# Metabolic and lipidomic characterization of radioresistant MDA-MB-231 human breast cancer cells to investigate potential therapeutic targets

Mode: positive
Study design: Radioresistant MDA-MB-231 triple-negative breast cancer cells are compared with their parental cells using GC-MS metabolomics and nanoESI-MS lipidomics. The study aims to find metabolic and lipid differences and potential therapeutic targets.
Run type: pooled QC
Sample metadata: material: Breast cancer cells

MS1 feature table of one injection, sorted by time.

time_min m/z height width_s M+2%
0.10 1084.5 2.0e4 1 -
0.10 606.8 1.9e4 6 -
0.10 1036.0 2.4e4 1 -
0.10 825.6 2.1e4 6 -
0.10 672.2 1.9e4 3 -
0.11 790.2 3.1e4 6 -
0.11 562.7 2.6e4 1 -
0.11 796.1 2.6e4 4 -
0.11 776.4 2.2e4 3 -
0.11 773.4 2.1e4 3 -
0.11 537.2 1.9e4 7 -
0.11 918.5 1.8e4 1 -
0.11 1069.7 1.8e4 4 -
0.11 608.4 3.0e4 6 -
0.11 703.6 2.9e4 7 -
0.11 746.2 2.6e4 2 -
0.11 576.0 2.5e4 8 -
0.11 688.2 1.9e4 1 -
0.11 597.1 1.9e4 6 -
0.11 1089.5 1.9e4 3 -
0.11 591.4 1.8e4 1 -
0.11 1042.5 1.8e4 2 -
0.11 795.0 1.8e4 1 -
0.11 759.2 3.5e4 4 -
0.11 706.7 2.5e4 6 -
0.11 813.6 2.1e4 6 -
0.11 828.2 1.9e4 9 -
0.11 1061.1 1.9e4 3 -
0.11 598.9 1.8e4 7 -
0.11 1060.6 1.8e4 2 -
0.11 1056.6 1.8e4 1 -
0.11 800.0 3.2e4 1 -
0.11 772.7 2.5e4 7 -
0.11 580.9 2.1e4 3 -
0.11 640.8 2.1e4 13 -
0.11 614.4 2.0e4 6 -
0.11 1070.7 1.8e4 3 -
0.11 576.6 3.0e4 12 -
0.11 782.9 2.7e4 1 -
0.11 984.7 2.3e4 1 -
